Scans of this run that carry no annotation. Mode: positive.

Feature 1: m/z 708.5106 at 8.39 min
117.0955 [3]
439.2053 [4]
495.2701 [17]
496.2673 [7]
551.3298 [26]
552.3317 [11]
607.3942 [25]
608.3956 [11]
663.4567 [29]
664.4592 [11]
704.9662 [6]
705.4745 [7]
705.9710 [4]
706.1519 [82]
706.4864 [100]
706.8209 [63]

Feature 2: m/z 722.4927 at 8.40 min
439.2063 [8]
440.2058 [3]
495.2665 [47]
496.2705 [15]
551.3315 [50]
552.3317 [19]
553.3330 [3]
607.3932 [69]
608.3963 [23]
609.4063 [7]
663.4544 [38]
664.4599 [13]
665.4586 [5]
685.3445 [4]
685.4369 [100]
686.4410 [15]
719.3689 [3]
719.4943 [62]
719.9949 [48]
720.4946 [31]

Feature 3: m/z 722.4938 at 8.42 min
439.2041 [6]
495.2677 [43]
496.2686 [13]
497.2683 [3]
551.3311 [54]
552.3311 [24]
553.3324 [7]
607.3946 [63]
608.3973 [30]
609.3936 [4]
663.4534 [48]
664.4598 [23]
665.4648 [5]
685.4368 [100]
686.4370 [21]
719.4949 [31]
719.9924 [31]
720.4967 [12]

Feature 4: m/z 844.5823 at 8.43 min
117.0972 [5]
175.1397 [6]
447.2994 [4]
844.5851 [100]

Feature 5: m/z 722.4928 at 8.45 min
439.2051 [7]
495.2679 [47]
496.2729 [18]
497.2704 [5]
551.3290 [48]
552.3357 [24]
607.3930 [66]
608.3872 [21]
663.4534 [42]
664.4542 [13]
685.4339 [100]
686.4412 [19]
719.4948 [19]
719.9960 [16]
720.4932 [6]

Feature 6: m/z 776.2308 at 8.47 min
91.0630 [4]
149.0497 [8]
167.0602 [7]
223.0668 [27]
224.0678 [8]
225.0465 [10]
239.1002 [5]
267.0046 [4]
281.0524 [10]
285.0109 [19]
286.0137 [4]
287.0128 [4]
297.0842 [17]
298.0851 [5]
299.0650 [45]
300.0645 [18]
301.0654 [8]
341.0209 [8]
355.0719 [100]
356.0726 [27]
357.0706 [18]
359.0302 [38]
360.0326 [9]
361.0296 [6]
371.1053 [30]
372.1039 [11]
373.1001 [7]
374.1007 [4]
415.0371 [6]
416.0349 [4]
429.0898 [22]
430.0896 [14]
431.0901 [11]
445.1226 [9]
446.1244 [3]
447.1184 [4]

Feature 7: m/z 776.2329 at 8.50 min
73.0532 [6]
149.0499 [6]
167.0590 [8]
223.0672 [34]
224.0665 [7]
225.0460 [11]
226.0455 [3]
239.0986 [3]
267.0034 [3]
281.0533 [12]
285.0118 [20]
286.0130 [5]
287.0109 [3]
297.0850 [12]
298.0862 [3]
299.0646 [48]
300.0651 [12]
301.0628 [8]
341.0190 [7]
355.0720 [100]
356.0724 [31]
357.0708 [15]
358.0717 [4]
359.0302 [35]
360.0296 [11]
361.0286 [6]
371.1042 [32]
372.1050 [13]
373.0928 [7]
415.0375 [4]
429.0904 [25]
430.0911 [9]
431.0905 [5]
445.1203 [11]
446.1241 [3]
503.1084 [4]

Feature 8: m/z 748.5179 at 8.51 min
115.0810 [5]
663.4570 [6]
709.3793 [9]
744.8500 [5]
748.5152 [100]

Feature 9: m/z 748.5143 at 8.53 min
157.1257 [5]
709.3848 [10]
748.5189 [100]

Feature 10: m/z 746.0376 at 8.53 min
157.1256 [100]
301.0729 [65]
709.3879 [99]

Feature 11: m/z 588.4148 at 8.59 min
186.1277 [39]
558.0123 [100]
585.4961 [35]
586.0510 [38]

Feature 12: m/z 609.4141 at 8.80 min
117.0958 [7]
175.1377 [3]
186.1318 [3]
233.1792 [5]
389.2550 [3]
609.4155 [100]

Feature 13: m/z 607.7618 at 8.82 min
117.0967 [38]
175.1391 [56]
186.1298 [41]
604.4130 [32]
605.4184 [100]

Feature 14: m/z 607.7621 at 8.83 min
107.9735 [25]
117.0973 [41]
175.1389 [100]
190.9024 [35]
233.1828 [23]
255.1496 [25]
545.3666 [22]
605.3848 [62]

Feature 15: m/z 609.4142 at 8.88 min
81.0401 [2]
117.0930 [3]
175.1389 [3]
186.1308 [2]
606.4295 [2]
609.4150 [100]

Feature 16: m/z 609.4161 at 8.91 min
117.0953 [5]
175.1396 [3]
233.1747 [2]
313.2024 [2]
331.2129 [1]
389.2588 [1]
400.7560 [2]
467.3092 [1]
609.4151 [100]

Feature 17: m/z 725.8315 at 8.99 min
87.0483 [3]
117.0964 [9]
157.1069 [2]
175.1362 [7]
176.1412 [2]
186.1283 [5]
215.1524 [2]
233.1762 [6]
244.1669 [3]
255.1618 [2]
291.2184 [2]
496.3346 [2]
725.8325 [100]

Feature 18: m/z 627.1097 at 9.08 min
117.0947 [24]
175.1380 [19]
223.0636 [18]
233.1763 [10]
299.0663 [22]
300.0677 [10]
355.0737 [34]
356.0742 [10]
357.0686 [11]
542.0115 [13]
623.0339 [14]
624.0338 [100]
625.0527 [19]

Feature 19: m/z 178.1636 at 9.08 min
134.1015 [5]
135.1061 [6]
148.1156 [15]
149.1233 [100]
150.1243 [6]
178.1627 [35]

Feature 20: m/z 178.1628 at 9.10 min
134.1009 [9]
135.1091 [11]
148.1175 [17]
149.1240 [100]
150.1286 [13]
178.1631 [48]

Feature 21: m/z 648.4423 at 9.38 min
117.0942 [5]
157.1082 [2]
175.1351 [3]
186.1270 [2]
233.1771 [2]
351.2186 [2]
389.2514 [2]
447.2991 [2]
487.3315 [2]
608.4207 [9]
609.4224 [4]
646.4240 [4]
646.9294 [3]
648.4435 [100]

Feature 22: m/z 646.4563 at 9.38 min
117.0962 [90]
175.0399 [38]
175.1360 [75]
186.1281 [37]
215.1495 [31]
233.1759 [27]
608.4247 [100]

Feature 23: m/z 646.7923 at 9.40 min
107.9726 [23]
117.0962 [100]
175.1362 [43]
233.1784 [22]
234.1816 [19]
313.2083 [31]
389.2535 [29]
563.3880 [22]
608.4247 [81]
609.4201 [26]

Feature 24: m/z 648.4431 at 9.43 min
117.0963 [7]
157.1082 [1]
175.1365 [5]
186.1287 [3]
233.1756 [3]
313.2036 [2]
389.2569 [2]
429.2851 [2]
487.3263 [1]
563.3887 [2]
608.4182 [4]
621.4183 [1]
646.4221 [3]
646.9235 [3]
648.4445 [100]

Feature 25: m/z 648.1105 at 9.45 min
115.0799 [1]
117.0957 [5]
175.1376 [4]
186.1261 [2]
215.1528 [2]
216.9246 [1]
233.1780 [3]
302.2155 [1]
313.2048 [2]
389.2493 [1]
429.2879 [1]
467.3144 [1]
608.4324 [2]
621.4261 [2]
646.4328 [3]
648.1097 [100]

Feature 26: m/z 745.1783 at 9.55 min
99.0866 [4]
117.0947 [9]
157.1092 [4]
175.1350 [11]
186.1290 [7]
215.1492 [4]
351.2338 [4]
389.2581 [4]
726.1748 [4]
745.1845 [100]

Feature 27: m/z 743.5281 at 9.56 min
117.0956 [100]
175.1383 [37]
186.1271 [19]
233.1803 [20]
313.1986 [36]
371.2383 [18]

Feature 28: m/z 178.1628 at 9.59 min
134.1009 [13]
135.1107 [3]
148.1169 [20]
149.1241 [100]
150.1275 [13]
178.1631 [47]

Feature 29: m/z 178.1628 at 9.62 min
93.0742 [3]
134.1016 [5]
135.1088 [7]
136.1145 [3]
148.1167 [13]
149.1245 [100]
150.1280 [13]
178.1630 [51]

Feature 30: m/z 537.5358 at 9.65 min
281.2975 [17]
282.2820 [100]
283.2855 [15]
299.3080 [30]
300.3108 [7]

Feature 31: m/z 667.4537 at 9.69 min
117.0953 [9]
158.9693 [12]
175.1381 [10]
216.9272 [10]
226.9537 [18]
362.9292 [6]
667.4562 [100]

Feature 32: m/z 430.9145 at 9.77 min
90.9822 [54]
158.9685 [100]
182.8964 [6]
226.9543 [50]
429.2636 [5]
429.3243 [11]

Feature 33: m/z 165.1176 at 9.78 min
66.0412 [7]
107.0655 [58]
124.0917 [100]
125.0948 [10]
148.0922 [12]
165.1177 [5]

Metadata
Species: Staphylococcus aureus
Acquired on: maXis
Preparation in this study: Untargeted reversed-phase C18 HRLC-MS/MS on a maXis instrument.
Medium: CA-MHB
Method: RP-C18 untargeted HRLC-MS/MS, maXis
Project: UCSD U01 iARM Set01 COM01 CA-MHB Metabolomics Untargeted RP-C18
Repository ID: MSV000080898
